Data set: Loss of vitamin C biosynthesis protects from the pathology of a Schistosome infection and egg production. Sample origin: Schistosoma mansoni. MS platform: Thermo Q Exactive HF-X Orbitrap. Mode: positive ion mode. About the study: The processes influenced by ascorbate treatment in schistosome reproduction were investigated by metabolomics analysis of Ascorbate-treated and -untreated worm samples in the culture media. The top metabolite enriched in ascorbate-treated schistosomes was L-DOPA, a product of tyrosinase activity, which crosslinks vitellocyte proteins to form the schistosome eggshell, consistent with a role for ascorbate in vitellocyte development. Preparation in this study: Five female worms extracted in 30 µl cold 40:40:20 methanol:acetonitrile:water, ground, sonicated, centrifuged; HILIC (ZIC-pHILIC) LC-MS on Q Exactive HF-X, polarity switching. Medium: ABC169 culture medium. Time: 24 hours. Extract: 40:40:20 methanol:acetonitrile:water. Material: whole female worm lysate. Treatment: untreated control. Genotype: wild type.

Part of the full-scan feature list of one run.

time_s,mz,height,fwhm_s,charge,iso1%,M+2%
305,118.086,2.1e9,6,1,4,3
306,132.102,7.9e7,10,-,-,-
308,118.110,1.3e7,10,-,-,-
309,132.102,1.1e8,3,-,-,-
309,119.083,4.1e6,16,-,-,-
311,118.086,2.5e9,10,1,5,-
313,132.102,1.8e8,9,1,3,-
313,118.082,9.8e6,5,-,-,-
314,118.063,1.5e7,7,-,-,-
315,140.068,1.1e8,10,1,2,-
315,118.109,1.0e7,6,-,-,-
315,181.028,2.7e6,57,-,-,-
315,165.050,2.6e6,57,-,-,-
316,119.089,1.7e8,15,-,-,-
316,257.146,7.9e7,9,1,5,-
316,156.042,7.3e7,12,1,3,3
316,273.120,1.4e7,9,1,10,6
316,118.079,4.8e6,14,-,-,-
316,118.092,4.2e6,22,-,-,-
316,118.075,2.9e6,7,-,-,-
319,118.086,3.3e9,8,1,5,-
319,132.102,1.8e8,10,-,-,-
321,86.096,5.3e7,18,-,-,-
321,118.062,2.2e7,3,-,-,-
321,352.243,4.4e6,11,-,-,-
323,235.165,4.0e8,11,1,6,-
323,118.088,1.1e8,10,-,-,-
323,118.089,2.2e7,11,3,16,-
323,118.063,2.1e7,6,1,7,-
324,119.089,2.3e8,3,1,1,-
324,132.102,1.2e8,3,-,-,-
325,118.086,3.7e9,6,1,0,-
325,117.749,3.6e6,16,-,-,-
326,118.086,4.0e9,12,1,0,-
326,119.089,1.8e8,8,1,1,-
326,235.170,4.4e6,9,-,-,-
330,132.102,9.8e7,8,-,-,-
330,140.068,1.7e7,5,-,-,-
331,118.063,1.3e7,11,-,-,-
331,133.031,4.0e6,20,-,-,-
332,353.115,5.7e6,9,1,18,-
333,118.086,1.2e9,5,-,-,-
333,86.096,3.1e7,7,-,-,-
334,240.104,2.6e6,7,-,-,-
336,118.086,9.6e8,6,-,-,-
337,150.058,3.3e7,16,-,-,-
337,356.184,3.7e6,16,1,19,-
338,261.087,4.1e7,14,1,5,3
340,239.111,2.2e7,15,-,-,-
340,239.176,5.8e6,10,-,-,-
341,277.061,2.4e7,19,1,8,5
341,499.185,1.4e7,15,-,-,-
341,297.158,9.7e6,10,-,-,-
341,298.153,3.7e6,11,-,-,-
341,515.159,3.4e6,12,-,-,-
342,239.098,1.4e7,14,-,-,-
342,239.100,1.2e7,5,-,-,-
342,239.036,9.2e6,7,1,8,-
342,240.105,6.6e6,12,-,-,-
342,737.283,5.1e6,14,1,29,16
343,715.301,7.7e6,9,1,24,13
343,131.117,2.6e6,12,-,-,-
345,239.106,2.1e9,14,1,8,4
345,477.204,2.9e8,11,1,14,5
346,240.103,3.9e6,8,-,-,-
347,118.086,3.0e8,8,-,-,-
347,116.070,4.9e7,3,-,-,-
349,150.058,1.6e7,7,-,-,-
349,205.097,7.9e6,16,1,9,-
349,72.081,5.6e6,6,-,-,-
350,354.168,3.0e7,8,1,9,2
350,188.070,8.6e6,9,1,8,-
351,70.065,1.4e7,5,-,-,-
351,112.050,5.1e6,7,-,-,-
352,118.086,2.3e8,6,1,8,-
352,212.095,8.9e7,16,-,-,-
352,152.056,5.9e6,7,1,3,-
352,116.093,3.0e6,8,-,-,-
354,70.065,2.8e7,3,-,-,-
355,116.070,5.9e8,7,-,-,-
355,118.086,3.6e8,10,1,5,-
355,235.164,5.5e6,6,-,-,-
356,213.098,3.3e6,12,1,10,-
357,250.050,2.8e6,18,1,12,-
358,116.071,9.3e8,7,-,-,-
358,70.065,4.1e7,7,-,-,-
359,70.065,5.7e7,6,-,-,-
362,116.070,1.3e9,6,1,6,-
364,70.065,7.1e7,8,-,-,-
365,116.070,1.5e9,5,-,-,-
366,353.115,4.0e6,14,1,18,-
367,70.065,5.7e7,6,-,-,-
370,118.086,3.1e8,14,-,-,-
370,72.081,1.1e7,24,-,-,-
371,116.070,1.4e9,6,1,6,-
373,116.071,1.6e9,6,1,0,-
374,116.071,1.6e9,3,1,0,-
375,70.065,9.6e7,3,-,-,-
375,117.067,2.9e6,22,-,-,-
377,116.070,2.0e9,9,1,0,-
